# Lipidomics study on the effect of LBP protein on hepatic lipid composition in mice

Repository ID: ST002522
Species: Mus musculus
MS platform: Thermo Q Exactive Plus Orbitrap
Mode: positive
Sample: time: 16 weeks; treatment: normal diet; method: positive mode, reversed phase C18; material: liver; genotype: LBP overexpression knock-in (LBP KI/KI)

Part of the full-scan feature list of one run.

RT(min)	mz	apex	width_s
9.80	876.8045	1.2e6	6
9.80	932.6262	6.0e5	7
9.80	816.5938	5.7e5	7
9.80	937.5817	3.9e5	6
9.80	655.5696	3.7e5	7
9.80	483.3703	1.1e5	30
9.80	804.4940	9.1e4	6
9.80	513.8445	8.6e4	21
9.80	230.1479	8.0e4	12
9.82	862.5597	3.6e5	8
9.82	810.5443	3.2e5	4
9.82	820.6252	2.5e5	7
9.82	360.2759	1.0e5	15
9.84	911.5659	1.4e6	7
9.84	889.5839	8.7e5	7
9.84	933.5485	4.6e5	7
9.84	780.6377	4.5e5	37
9.84	210.1346	1.0e5	30
9.84	496.4234	9.6e4	22
9.84	221.1182	7.5e4	21
9.84	388.3072	7.4e4	21
9.87	857.0876	1.7e6	5
9.87	832.5872	1.4e6	8
9.87	208.6539	1.1e6	5
9.87	208.8984	9.7e5	5
9.87	1691.1848	8.7e5	5
9.87	918.5568	6.7e5	7
9.87	914.5439	6.3e5	7
9.87	893.6530	6.2e5	7
9.87	208.9047	5.7e5	5
9.87	436.7789	5.0e5	7
9.87	941.5638	4.6e5	7
9.87	992.5620	4.4e5	7
9.87	845.5927	4.0e5	5
9.87	976.5383	3.8e5	7
9.87	892.6558	3.6e5	5
9.87	214.1432	3.6e5	7
9.87	878.6408	3.5e5	5
9.87	954.5524	3.5e5	7
9.87	986.5440	2.9e5	7
9.87	900.5724	2.5e5	12
9.87	888.5720	2.2e5	8
9.87	1006.4824	2.0e5	5
9.87	834.1660	1.9e5	5
9.87	940.5490	1.9e5	5
9.87	231.1237	1.9e5	47
9.87	214.3939	1.9e5	5
9.87	1002.5207	1.9e5	7
9.87	935.5358	1.9e5	7
9.87	687.2050	1.6e5	43
9.87	370.2964	1.4e5	12
9.87	1054.5309	1.3e5	5
9.87	356.3536	1.3e5	46
9.87	327.0092	1.2e5	44
9.87	251.2379	1.1e5	26
9.87	222.1498	1.0e5	26
9.87	264.1969	9.6e4	23
9.87	425.3278	9.1e4	23
9.87	344.2439	9.1e4	21
9.87	446.3496	8.8e4	22
9.87	230.1760	8.3e4	27
9.87	760.2250	8.1e4	23
9.87	265.2537	8.0e4	18
9.87	313.1655	7.8e4	16
9.87	381.3168	7.8e4	27
9.87	265.0046	7.3e4	19
9.89	882.6006	6.5e5	7
9.89	301.5465	3.4e5	11
9.89	831.5797	2.8e5	7
9.89	844.5843	2.1e5	5
9.89	237.1858	1.8e5	46
9.89	261.2224	1.7e5	47
9.89	373.2964	1.6e5	45
9.89	1060.5506	1.4e5	5
9.89	295.2642	1.2e5	25
9.89	237.1496	1.1e5	30
9.89	849.5564	1.0e5	5
9.89	202.1083	9.7e4	17
9.89	226.1810	9.0e4	27
9.89	452.3971	7.3e4	21
9.91	798.6040	1.0e6	11
9.91	704.5246	2.6e5	7
9.91	504.3920	2.3e5	50
9.91	253.1445	1.2e5	23
9.91	228.1968	9.2e4	29
9.91	237.1131	8.9e4	8
9.91	270.2440	7.8e4	18
9.93	744.5935	1.1e6	8
9.93	776.5242	8.3e5	7
9.93	768.4964	5.4e5	7
9.93	790.5394	5.0e5	8
9.93	766.5774	2.3e5	8
9.93	502.3768	1.3e5	41
9.96	703.4741	1.1e6	7
9.96	798.5054	2.9e5	7
9.96	794.5121	2.2e5	7
9.96	413.2680	1.2e5	11
9.96	532.3871	1.0e5	8
9.96	339.2542	8.3e4	26
9.98	682.5446	1.6e6	7
9.98	876.8048	1.2e6	5
9.98	710.5775	2.4e5	5
9.98	304.8957	1.9e5	11
9.98	824.7733	1.4e5	8
9.98	792.5938	1.3e5	7
10.00	840.5788	7.3e5	10
10.00	770.6097	5.1e5	7
10.00	788.5901	4.1e5	5
10.00	512.4182	9.8e4	29
10.03	999.2955	8.3e5	5
10.03	998.2942	8.0e5	7
10.03	818.5269	4.6e5	7
10.03	892.5304	4.4e5	5
10.03	864.5776	3.4e5	10
10.03	886.5147	2.8e5	5
10.03	834.4998	2.7e5	5
10.03	776.5629	2.3e5	7
10.03	815.5183	2.0e5	5
10.03	970.4741	1.3e5	5
10.03	802.5443	1.1e5	8
10.03	343.1553	1.1e5	42
10.05	822.6029	2.6e5	10
10.05	954.5032	2.2e5	5
10.05	309.2435	2.1e5	46
10.05	765.5810	1.1e5	7
10.07	753.5920	1.7e6	5
10.07	769.5613	1.5e6	8
10.07	1516.1362	7.6e5	5
10.07	605.5542	5.0e5	7
10.07	882.6115	4.4e5	5
10.07	865.5838	3.8e5	8
10.07	309.2072	3.6e5	50
10.07	887.5655	3.4e5	7
10.07	708.5150	2.3e5	10
10.07	836.5495	2.2e5	15
10.07	781.6415	2.2e5	10
10.07	612.5594	2.1e5	25
10.07	279.1965	1.9e5	22
10.07	709.5196	1.7e5	5
10.07	205.0868	1.6e5	8
10.09	1149.8532	6.6e5	5
10.09	840.5296	6.4e5	5
10.09	918.5469	5.8e5	5
10.09	820.5897	4.2e5	5
10.09	821.5826	3.0e5	5
10.09	503.4157	2.0e5	30
10.12	804.6264	1.4e6	7
10.12	1494.1531	8.5e5	5
10.12	844.5421	8.5e5	8
10.12	860.5143	6.0e5	9
10.12	821.5419	4.2e5	4
10.12	390.3231	2.7e5	14
10.14	1201.3326	1.7e6	4
10.14	1532.6575	1.6e6	5
10.14	1151.3680	1.4e6	5
10.14	779.5606	1.3e6	4
10.14	932.6277	9.5e5	5
10.14	813.5527	9.0e5	11
10.14	788.0495	8.9e5	4
10.14	628.5538	5.3e5	7
10.14	880.5405	5.2e5	8
10.14	820.6408	3.8e5	7
10.16	760.2090	1.5e6	5
10.16	730.5431	9.7e5	9
10.16	399.7710	6.0e5	7
10.16	861.7095	5.9e5	5
10.16	805.5678	5.5e5	7
10.18	1187.8688	1.5e6	5
10.18	1574.1181	1.4e6	6
10.18	1546.1793	1.1e6	8
10.18	794.6071	4.9e5	15
10.18	804.5674	4.6e5	7
10.20	301.5452	1.6e6	12
10.20	796.5851	1.1e6	7
10.20	202.9043	1.1e6	7
10.20	819.5750	6.6e5	5
10.20	1597.2053	4.8e5	5
10.20	912.5287	4.1e5	15
10.20	291.1965	3.5e5	449
10.20	280.1635	2.4e5	20
10.22	833.0873	1.3e6	5
10.22	1642.1817	1.1e6	5
10.25	858.5999	1.5e6	7
10.25	820.5854	7.1e5	5
10.25	848.6184	7.0e5	7
10.25	783.6363	5.3e5	5
10.25	309.2072	4.8e5	409
10.25	757.6245	4.7e5	5
10.25	869.6537	4.3e5	5
10.25	890.5431	3.2e5	5
10.25	968.5617	2.9e5	4
10.27	790.5638	1.5e6	7
10.29	225.1493	1.3e5	5
10.29	512.4178	9.6e4	5
10.31	587.4715	6.4e5	17
10.31	288.9228	4.6e5	7
10.31	609.4554	3.4e5	5
10.31	226.9524	3.1e5	12
10.31	582.5119	2.6e5	5
10.31	304.8956	2.3e5	5
10.31	220.9354	2.1e5	5
10.31	223.1701	1.1e5	5
10.31	852.8045	1.1e5	5
10.31	312.2541	9.9e4	5
10.34	520.5112	1.1e6	5
10.36	658.5438	1.5e6	7
10.36	769.5605	1.2e6	5
10.36	818.6095	9.2e5	5
10.36	243.1599	1.3e5	5
10.38	945.5710	7.1e5	8
10.38	845.6539	6.0e5	11
10.38	692.5249	4.5e5	5
10.38	867.5480	4.4e5	8
10.38	1006.5344	2.2e5	9
10.38	343.2493	1.8e5	78
10.41	805.5772	1.2e6	7
10.41	723.5132	1.1e6	8
10.41	870.5552	1.0e6	8
10.41	830.6419	8.8e5	7
10.41	886.5294	8.4e5	7
10.41	1240.8570	8.4e5	5
10.41	412.7790	8.0e5	7
10.41	202.1431	7.7e5	7
10.41	839.5723	7.6e5	7
10.41	906.5568	6.5e5	7
10.41	1236.3780	5.7e5	5
10.41	843.0854	4.8e5	5
10.41	892.5458	4.7e5	7
10.41	995.5229	3.7e5	5
10.41	202.3942	3.3e5	8
10.41	628.5536	3.3e5	15
10.41	958.4805	2.7e5	8
10.41	536.1679	2.7e5	68
10.41	362.2911	2.2e5	28
10.41	519.4108	2.1e5	35
10.41	345.2648	2.0e5	32
10.41	328.2580	2.0e5	21
10.41	229.1082	1.9e5	17
10.41	271.1551	1.4e5	32
10.43	736.5461	1.4e6	6
10.43	748.5884	1.3e6	8
10.43	608.5278	1.2e6	7
10.43	848.0567	8.0e5	5
10.43	907.5578	7.1e5	7
10.43	1471.0339	6.8e5	5
10.43	944.5630	6.7e5	9
10.43	928.5368	6.4e5	9
10.43	873.5641	6.1e5	8
10.43	726.4656	5.3e5	8
10.43	938.5435	5.2e5	8
10.43	881.5493	5.1e5	5
10.43	868.5433	5.0e5	8
10.43	954.5177	4.7e5	10
10.43	202.1491	4.6e5	7
10.43	821.5908	4.3e5	7
10.43	202.3995	3.5e5	8
10.43	799.6049	2.2e5	12
10.43	341.2335	2.0e5	51
10.45	701.4125	1.2e6	6
10.45	866.5427	9.4e5	9
10.45	756.5573	9.0e5	5
10.45	893.5639	6.9e5	9
10.45	846.6550	4.4e5	8
10.45	327.0790	3.9e5	6
10.45	778.5941	3.4e5	5
10.45	632.5298	3.0e5	15
10.45	1568.1660	2.8e5	7
10.45	1012.5482	2.6e5	8
10.45	278.2207	2.6e5	24
10.45	383.3181	2.0e5	24
10.45	356.2898	2.0e5	70
10.45	279.1965	1.8e5	18
10.45	283.1548	1.7e5	15
10.47	721.5105	5.6e5	8
10.47	215.1289	2.7e5	124
10.49	762.5049	7.8e5	5
10.49	613.4828	5.6e5	11
10.49	577.5211	2.8e5	6
10.51	738.5477	2.8e5	5
10.51	275.2017	2.0e5	357
10.51	780.6368	1.9e5	8
10.51	225.1131	1.3e5	23
10.51	202.1083	1.0e5	40
10.53	869.6771	1.5e6	7
10.53	855.6640	8.5e5	7
10.53	788.0329	7.6e5	4
10.53	1554.1536	6.2e5	7
10.53	852.5090	4.9e5	8
10.53	874.4903	4.2e5	8
10.53	296.2314	3.7e5	389
10.53	1575.0537	3.1e5	5
10.53	301.5494	2.8e5	10
10.53	588.4763	2.3e5	7
10.53	243.1240	2.2e5	185
10.53	1534.0830	2.2e5	5
10.53	385.2964	1.6e5	350
10.53	315.2538	1.5e5	11
10.53	858.5167	1.4e5	7
10.53	371.3169	1.1e5	11
10.53	355.2496	1.1e5	114
10.53	268.2000	1.1e5	188
10.56	820.6243	1.5e6	5
10.56	1580.0682	9.2e5	7
10.56	733.6257	6.1e5	7
10.56	568.5684	4.2e5	7
10.56	1182.7973	3.9e5	5
10.56	868.4830	3.6e5	7
10.56	822.4756	3.5e5	7
10.56	330.2649	3.1e5	369
10.56	243.1599	2.0e5	10
10.56	233.1909	1.8e5	20
10.56	373.2963	1.8e5	55
10.56	1512.1035	1.8e5	5
10.56	1186.3061	1.7e5	5
10.56	1596.0400	1.7e5	5
10.56	255.1963	1.5e5	19
10.56	216.1603	1.4e5	19
10.56	530.4080	1.3e5	38
10.56	213.1493	1.3e5	12
10.56	360.2756	1.2e5	35
10.56	340.2854	9.9e4	8
10.56	331.2855	9.4e4	47
10.56	351.2538	8.8e4	10
10.56	228.1968	8.1e4	11
10.58	824.6196	1.4e6	7
10.58	796.6248	1.1e6	7
10.58	816.5528	7.4e5	7
10.58	880.5092	5.9e5	10
10.58	862.6361	4.3e5	6
10.58	890.4652	3.9e5	8
10.58	1602.0491	3.8e5	7
10.58	828.4964	2.6e5	8
10.58	910.4866	2.1e5	10
10.58	942.4783	1.9e5	8
10.58	932.4684	1.6e5	8
10.58	269.1760	1.4e5	213
10.58	255.1237	9.9e4	44
10.58	432.3339	9.7e4	11
10.58	316.2493	9.0e4	12
10.58	496.4228	8.9e4	10
10.60	846.6012	3.9e5	6
10.60	948.4959	2.7e5	8
10.60	452.3965	8.9e4	11
10.63	655.4731	1.7e6	7
10.63	718.5782	8.3e5	8
10.65	858.6018	1.2e6	7
10.65	748.5887	1.1e6	7
10.65	609.4556	4.0e5	11
10.65	662.5757	3.0e5	10
10.65	617.5171	1.9e5	6
10.65	629.4581	1.1e5	6
10.67	1499.9376	6.6e5	7
10.67	774.9322	5.8e5	5
10.67	508.5839	3.0e5	7
10.67	358.2600	7.5e4	40
10.69	850.5762	1.6e6	7
10.69	902.5897	1.0e6	5
10.69	203.1517	7.4e5	7
10.69	871.6714	4.4e5	7
10.69	203.1578	4.4e5	7
10.69	203.4024	3.6e5	7
10.69	1168.2327	3.6e5	5
10.69	203.4085	2.1e5	7
10.69	896.5720	1.9e5	5
10.69	771.6412	1.8e5	7
10.69	520.5836	1.3e5	15
10.69	247.1703	8.7e4	110
10.69	221.1182	7.9e4	40
10.72	761.9247	8.7e5	8
10.72	794.6101	6.7e5	7
10.72	745.6248	5.6e5	7
10.72	747.9250	5.6e5	8
10.72	835.2861	4.5e5	8
10.72	1438.8836	2.9e5	5
10.72	758.9160	2.2e5	5
10.72	767.6085	1.2e5	5
10.72	314.2423	8.9e4	110
10.72	656.5854	8.1e4	47
10.72	227.1652	8.0e4	62
10.74	796.5856	1.6e6	7
10.74	755.9117	2.8e5	5
10.74	1494.8472	2.7e5	5
10.74	1145.1921	2.4e5	5
10.74	1500.8521	2.3e5	7
10.74	784.6692	1.6e5	11
10.74	879.7451	1.4e5	12
10.74	537.1687	1.3e5	333
10.74	573.9028	9.7e4	42
10.74	327.2905	8.9e4	14
10.74	300.2181	8.3e4	110
10.76	752.5628	1.6e6	7
10.76	788.5214	1.4e6	8
10.76	806.5731	9.1e5	8
10.76	798.5449	7.0e5	7
10.76	852.8051	6.1e5	5
10.76	1133.6990	4.9e5	5
10.76	603.5381	4.1e5	7
10.76	856.5095	3.5e5	7
10.76	782.5115	3.4e5	7
10.76	880.8364	3.1e5	7
